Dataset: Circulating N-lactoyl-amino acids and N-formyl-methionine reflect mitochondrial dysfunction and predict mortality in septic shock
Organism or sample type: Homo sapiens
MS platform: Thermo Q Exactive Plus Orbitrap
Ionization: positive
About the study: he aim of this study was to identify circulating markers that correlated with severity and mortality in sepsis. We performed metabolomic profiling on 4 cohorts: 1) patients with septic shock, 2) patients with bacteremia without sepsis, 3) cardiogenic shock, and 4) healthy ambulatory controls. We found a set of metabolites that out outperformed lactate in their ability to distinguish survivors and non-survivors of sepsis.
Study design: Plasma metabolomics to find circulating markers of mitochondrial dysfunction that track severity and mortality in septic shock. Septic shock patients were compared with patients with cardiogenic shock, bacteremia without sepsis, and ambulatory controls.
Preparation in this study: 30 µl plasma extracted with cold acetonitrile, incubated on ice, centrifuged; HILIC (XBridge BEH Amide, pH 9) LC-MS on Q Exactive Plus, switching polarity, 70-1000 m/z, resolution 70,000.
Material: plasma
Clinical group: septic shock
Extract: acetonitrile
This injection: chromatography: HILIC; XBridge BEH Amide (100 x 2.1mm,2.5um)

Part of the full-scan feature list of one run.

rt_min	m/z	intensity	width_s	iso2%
5.50	660.862	1.1e6	5	-
5.50	655.852	1.0e6	5	-
5.50	138.920	9.9e5	16	-
5.50	207.978	9.6e5	7	-
5.50	567.004	8.0e5	5	-
5.50	112.896	6.7e5	13	-
5.50	77.927	6.0e5	8	-
5.50	756.839	4.8e5	5	-
5.50	393.116	4.1e5	5	-
5.50	294.880	3.9e5	12	-
5.50	138.933	3.0e5	12	-
5.50	265.035	2.8e5	5	-
5.50	109.917	2.4e5	14	-
5.50	227.079	1.6e5	5	-
5.50	315.879	1.5e5	8	-
5.50	434.849	1.5e5	12	-
5.52	224.943	1.3e6	6	-
5.52	136.947	1.3e6	9	-
5.52	404.866	1.2e6	6	-
5.52	562.883	1.2e6	5	-
5.52	557.875	1.1e6	5	-
5.52	167.974	1.1e6	6	-
5.52	459.898	9.3e5	6	-
5.52	464.906	8.6e5	5	-
5.52	494.944	8.4e5	3	-
5.52	265.942	7.8e5	6	-
5.52	166.970	7.0e5	6	-
5.52	687.888	7.0e5	5	-
5.52	589.911	6.8e5	5	-
5.52	306.889	6.5e5	6	-
5.52	324.918	6.4e5	6	-
5.52	366.911	5.7e5	5	-
5.52	502.843	5.6e5	6	-
5.52	136.994	4.5e5	12	-
5.52	221.933	4.1e5	6	-
5.52	559.873	4.0e5	5	-
5.52	406.864	3.9e5	6	-
5.52	401.856	3.8e5	5	-
5.52	176.882	3.6e5	15	-
5.52	698.797	3.6e5	6	-
5.52	136.950	3.6e5	13	-
5.52	461.896	3.3e5	5	-
5.52	368.927	3.1e5	5	-
5.52	796.773	3.0e5	5	-
5.52	265.951	2.8e5	6	-
5.52	464.887	2.7e5	5	-
5.52	504.841	2.6e5	5	-
5.52	660.839	2.6e5	5	-
5.52	303.879	2.6e5	5	-
5.52	79.990	2.4e5	14	-
5.52	98.926	2.3e5	16	-
5.52	504.822	2.2e5	5	-
5.52	564.843	1.7e5	5	-
5.52	209.976	1.6e5	5	-
5.52	235.037	1.5e5	12	-
5.52	176.954	1.3e5	14	-
5.52	798.772	1.2e5	5	-
5.52	158.040	9.6e4	13	-
5.54	277.097	6.7e5	6	-
5.54	319.910	6.5e5	6	-
5.54	315.052	3.7e5	6	-
5.54	562.863	3.6e5	5	-
5.54	600.820	2.9e5	5	-
5.54	153.003	2.0e5	5	-
5.54	662.817	2.0e5	5	-
5.54	406.845	2.0e5	5	-
5.54	362.855	1.9e5	5	-
5.56	171.030	1.2e6	5	-
5.56	435.979	1.1e6	5	-
5.56	501.920	1.1e6	5	-
5.56	343.981	1.1e6	6	-
5.56	334.992	1.1e6	5	-
5.56	133.074	9.3e5	6	-
5.56	599.896	6.3e5	5	-
5.56	533.956	6.1e5	5	-
5.56	308.984	6.0e5	5	-
5.56	247.943	5.5e5	5	-
5.56	155.041	5.3e5	5	-
5.56	343.921	5.1e5	6	-
5.56	213.005	5.0e5	5	-
5.56	208.986	4.9e5	5	-
5.56	425.001	4.8e5	5	-
5.56	192.015	4.1e5	5	-
5.56	307.945	3.9e5	5	-
5.56	503.917	3.4e5	5	-
5.56	387.045	3.3e5	5	-
5.56	441.958	3.0e5	6	-
5.56	189.978	2.7e5	5	-
5.56	407.901	2.3e5	5	-
5.56	211.985	2.3e5	5	-
5.56	328.160	1.9e5	5	-
5.56	114.893	1.8e5	14	-
5.56	345.979	1.6e5	5	-
5.56	367.150	1.4e5	6	-
5.56	300.045	1.0e5	7	-
5.58	241.095	9.6e5	3	-
5.58	193.037	9.1e5	6	-
5.58	345.901	5.9e5	5	-
5.58	114.066	5.9e5	14	-
5.58	263.955	5.3e5	6	-
5.58	443.878	4.5e5	5	-
5.58	94.933	2.6e5	15	-
5.58	347.898	2.2e5	5	-
5.58	268.114	1.5e5	18	-
5.58	210.046	9.4e4	6	-
5.60	307.102	1.4e6	5	-
5.60	298.045	6.9e5	6	-
5.60	203.139	6.1e5	6	-
5.60	207.145	5.0e5	3	-
5.60	474.765	2.9e5	6	-
5.60	278.830	2.2e5	19	-
5.62	314.787	9.3e5	8	-
5.62	232.842	8.7e5	12	-
5.62	208.119	7.0e5	5	-
5.62	276.832	6.8e5	9	-
5.62	376.788	5.2e5	8	-
5.62	316.785	2.9e5	8	-
5.62	234.840	2.7e5	10	-
5.62	414.744	2.4e5	6	-
5.62	370.754	2.3e5	6	-
5.62	378.786	2.0e5	7	-
5.62	338.832	1.4e5	5	-
5.62	330.139	1.4e5	6	-
5.62	201.044	1.1e5	9	-
5.62	416.742	1.1e5	5	-
5.62	118.123	9.6e4	7	-
5.64	203.087	9.4e5	8	-
5.64	379.286	7.4e5	6	-
5.64	178.951	4.1e5	6	-
5.64	142.993	3.4e5	6	-
5.64	476.744	2.6e5	5	-
5.64	288.075	2.1e5	5	-
5.64	124.087	1.8e5	9	-
5.64	99.055	9.4e4	5	-
5.64	116.107	8.9e4	5	-
5.64	111.055	8.6e4	6	-
5.66	163.110	1.3e6	5	-
5.66	172.166	1.3e6	5	-
5.66	237.181	1.2e6	5	-
5.66	74.060	9.4e5	6	-
5.66	361.173	6.2e5	6	-
5.66	103.039	5.2e5	5	-
5.66	111.148	3.5e5	5	-
5.66	118.086	3.1e5	8	-
5.66	229.118	2.7e5	5	-
5.66	333.889	1.9e5	4	-
5.66	199.001	1.4e5	6	-
5.66	104.071	1.2e5	9	-
5.66	100.076	9.0e4	5	-
5.68	317.056	1.5e6	5	-
5.68	229.155	9.0e5	10	-
5.68	355.012	5.2e5	4	-
5.68	241.155	2.0e5	7	-
5.70	204.123	1.0e6	5	-
5.70	274.910	7.4e5	5	-
5.70	85.089	5.9e5	6	-
5.71	154.059	1.4e6	8	-
5.71	294.235	1.3e6	5	-
5.71	472.940	1.2e6	7	-
5.71	176.041	1.2e6	10	-
5.71	554.942	1.2e6	8	-
5.71	328.035	9.1e5	5	-
5.71	282.071	9.1e5	6	-
5.71	546.955	9.0e5	13	-
5.71	291.128	8.8e5	5	-
5.71	128.948	7.7e5	3	-
5.71	348.101	7.0e5	5	-
5.73	288.079	1.4e6	7	-
5.73	241.131	1.4e6	6	-
5.73	206.076	1.3e6	6	-
5.73	370.082	1.1e6	7	-
5.73	694.987	1.0e6	7	-
5.73	636.945	9.8e5	8	-
5.73	575.976	9.4e5	10	-
5.73	301.035	8.8e5	9	-
5.73	718.948	7.4e5	6	-
5.73	776.990	7.0e5	10	-
5.73	104.987	6.9e5	8	-
5.73	199.142	6.1e5	6	-
5.73	534.975	5.8e5	13	-
5.73	219.032	5.1e5	8	-
5.73	357.157	5.1e5	9	-
5.73	669.960	4.8e5	8	-
5.73	430.103	4.1e5	9	-
5.73	439.160	4.0e5	8	-
5.73	410.039	4.0e5	5	-
5.73	940.994	3.3e5	6	-
5.73	137.984	2.9e5	5	-
5.73	874.969	2.9e5	7	-
5.73	125.070	2.6e5	5	-
5.73	469.448	2.6e5	7	-
5.73	964.957	2.2e5	8	-
5.75	391.980	1.3e6	6	-
5.75	553.980	1.3e6	6	-
5.75	555.986	1.2e6	6	-
5.75	389.973	1.2e6	6	-
5.75	694.024	1.1e6	5	-
5.75	696.031	1.0e6	6	-
5.75	535.497	1.0e6	5	-
5.75	635.982	9.4e5	6	-
5.75	78.046	8.6e5	5	-
5.75	576.499	8.5e5	5	-
5.75	473.984	8.3e5	6	-
5.75	186.984	8.3e5	18	-
5.75	75.444	8.1e5	5	-
5.75	717.986	8.0e5	6	-
5.75	575.495	7.8e5	5	-
5.75	76.039	7.2e5	6	-
5.75	778.034	7.1e5	5	-
5.75	299.983	6.6e5	5	-
5.75	471.976	6.6e5	6	-
5.75	617.500	6.4e5	5	-
5.75	657.978	5.8e5	10	-
5.75	587.476	5.7e5	7	-
5.75	860.036	5.3e5	6	-
5.75	616.497	5.3e5	6	-
5.75	546.474	5.2e5	7	-
5.75	629.481	4.6e5	5	-
5.75	792.484	3.0e5	6	-
5.77	418.989	9.8e5	16	-
5.77	637.989	8.1e5	5	-
5.77	134.019	7.5e5	8	-
5.77	500.992	5.8e5	18	-
5.77	128.958	5.8e5	7	-
5.77	858.031	5.4e5	5	-
5.77	732.998	5.3e5	9	-
5.77	658.502	4.8e5	6	-
5.77	298.025	4.8e5	6	-
5.77	786.986	3.4e5	9	-
5.77	908.983	3.0e5	9	-
5.77	990.486	2.5e5	8	-
5.79	691.496	1.4e6	10	-
5.79	896.002	1.1e6	10	-
5.79	75.444	1.1e6	11	-
5.79	350.979	1.1e6	34	-
5.79	336.986	8.8e5	20	-
5.79	773.499	8.7e5	11	-
5.79	432.974	7.9e5	32	-
5.79	855.502	7.6e5	11	-
5.79	514.968	6.0e5	14	-
5.79	843.521	5.9e5	5	-
5.79	616.977	5.9e5	11	-
5.79	84.556	5.6e5	8	-
5.79	720.516	5.5e5	15	-
5.79	78.107	5.3e5	25	-
5.79	704.981	5.0e5	9	-
5.79	739.981	4.0e5	8	-
5.79	780.982	3.5e5	10	-
5.79	108.249	2.6e5	31	-
5.79	96.329	2.4e5	7	-
5.79	532.961	2.2e5	8	-
5.81	268.975	1.2e6	14	-
5.81	907.983	1.1e6	13	-
5.81	638.012	1.1e6	10	-
5.81	802.020	8.9e5	11	-
5.81	458.970	7.9e5	34	-
5.81	826.480	7.4e5	15	-
5.81	186.981	6.4e5	10	-
5.81	268.848	5.5e5	7	-
5.81	487.038	5.4e5	9	-
5.81	569.041	4.4e5	6	-
5.81	345.015	4.2e5	5	-
5.81	949.485	3.9e5	10	-
5.81	638.513	3.7e5	7	-
5.81	518.015	3.7e5	14	-
5.81	93.667	3.6e5	13	-
5.81	633.956	3.3e5	6	-
5.81	884.521	3.0e5	11	-
5.81	600.018	2.8e5	9	-
5.83	405.035	1.2e6	6	-
5.83	785.480	8.2e5	17	-
5.83	884.022	6.5e5	7	-
5.83	814.500	6.2e5	14	-
5.83	263.011	4.6e5	5	-
5.83	350.973	4.0e5	20	-
5.83	802.519	3.7e5	11	-
5.83	833.965	2.5e5	8	-
5.85	720.017	1.2e6	13	-
5.85	732.497	1.1e6	11	-
5.85	568.992	9.6e5	10	-
5.85	937.003	7.6e5	10	-
5.85	867.482	6.9e5	11	-
5.85	761.517	6.6e5	7	-
5.85	679.515	4.6e5	13	-
5.85	961.466	3.6e5	17	-
5.85	978.508	3.6e5	10	-
5.85	87.218	3.6e5	18	-
5.85	597.512	3.4e5	11	-
5.85	427.018	3.3e5	5	-
5.85	308.990	2.6e5	9	-
5.87	268.971	4.5e5	9	-
5.87	838.965	2.2e5	15	-
5.89	707.020	1.5e6	6	-
5.89	441.094	1.5e6	5	-
5.89	529.011	1.5e6	5	-
5.89	652.015	1.3e6	5	-
5.89	789.022	1.1e6	6	-
5.89	693.017	1.1e6	5	-
5.89	459.031	1.0e6	5	-
5.89	581.993	9.9e5	7	-
5.89	847.064	9.2e5	6	-
5.89	734.017	8.6e5	3	-
5.89	499.990	8.4e5	5	-
5.89	359.091	8.3e5	5	-
5.89	207.014	8.0e5	7	-
5.89	622.997	7.6e5	5	-
5.89	716.978	5.9e5	5	-
5.89	541.034	5.6e5	5	-
5.89	552.971	5.1e5	6	-
5.89	775.019	4.6e5	7	-
5.89	722.037	3.8e5	5	-
5.89	511.970	3.5e5	6	-
5.89	816.020	3.4e5	8	-
5.89	289.017	2.3e5	7	-
5.89	599.937	2.1e5	9	-
5.91	377.028	8.9e5	5	-
5.91	605.100	8.2e5	5	-
5.91	523.097	7.7e5	5	-
5.91	253.015	7.5e5	5	-
5.91	871.026	6.3e5	5	-
5.91	663.996	6.2e5	5	-
5.91	593.973	5.7e5	5	-
5.91	603.035	5.3e5	5	-
5.91	269.150	4.7e5	16	-
5.91	371.020	4.6e5	6	-
5.91	675.976	4.5e5	6	-
5.91	570.513	4.3e5	6	-
5.91	634.975	4.2e5	5	-
5.91	828.001	3.7e5	5	-
5.93	104.957	6.9e5	11	-
5.93	364.047	6.2e5	6	-
5.93	105.005	5.8e5	17	-
5.94	156.077	1.5e6	9	-
5.94	104.981	6.7e5	8	-
5.94	282.043	6.6e5	6	-
5.94	110.071	3.5e5	6	-
5.94	610.055	3.3e5	6	-
5.94	269.031	2.6e5	10	-
5.94	269.044	2.5e5	9	-
5.96	232.017	1.5e6	6	-
5.96	481.036	1.3e6	6	-
5.96	399.033	1.3e6	6	-
5.96	340.991	9.7e5	7	-
5.96	396.023	8.0e5	6	-
5.96	478.026	7.8e5	6	-
5.96	257.009	7.6e5	6	-
5.96	337.981	6.8e5	7	-
5.96	504.998	5.1e5	7	-
5.96	642.032	3.7e5	6	-
5.96	187.010	3.6e5	11	-
5.96	241.154	3.4e5	8	-
5.96	528.053	2.8e5	5	-
5.98	563.039	1.1e6	6	-
5.98	128.948	9.9e5	23	-
5.98	422.994	7.0e5	7	-
5.98	560.029	5.8e5	7	-
5.98	253.999	5.6e5	7	-
5.98	645.041	4.9e5	5	-
5.98	199.006	3.9e5	5	-
5.98	587.000	3.7e5	5	-
5.98	419.984	3.7e5	5	-
5.98	669.002	2.3e5	5	-
5.98	175.006	1.9e5	5	-
5.98	135.003	1.9e5	28	-
6.00	155.043	1.2e6	6	-
6.00	341.031	1.1e6	7	-
6.00	259.028	9.7e5	7	-
6.00	133.061	9.7e5	6	-
6.00	505.036	5.5e5	6	-
6.00	296.066	5.4e5	6	-
6.00	281.009	5.3e5	7	-
6.00	587.039	3.6e5	7	-
6.00	787.958	1.9e5	8	-
6.02	362.095	1.4e6	6	-
6.02	414.109	7.6e5	6	-
6.02	423.034	6.6e5	6	-
6.02	332.106	6.5e5	5	-
6.02	109.026	6.0e5	6	-
6.02	184.073	4.3e5	5	-
6.02	821.421	3.6e5	20	-
6.02	244.954	3.5e5	31	-
6.02	364.992	3.0e5	5	-
6.04	239.014	8.9e5	5	-
6.04	943.924	6.0e5	23	-
6.04	686.436	5.5e5	29	-
6.04	469.936	1.7e5	15	-
6.06	627.892	4.4e5	7	-
6.06	545.889	3.6e5	17	-
6.06	256.300	1.5e5	7	-
6.08	656.914	1.2e6	18	-
6.08	615.912	1.1e6	21	-
6.08	533.909	8.4e5	18	-
6.08	460.924	5.9e5	22	-
6.08	709.895	5.1e5	16	-
6.08	482.907	4.7e5	21	-
6.08	451.905	4.3e5	6	-
6.08	378.012	3.8e5	5	-
6.08	296.918	3.7e5	8	-
6.08	378.921	3.1e5	17	-
6.08	706.933	3.1e5	26	-
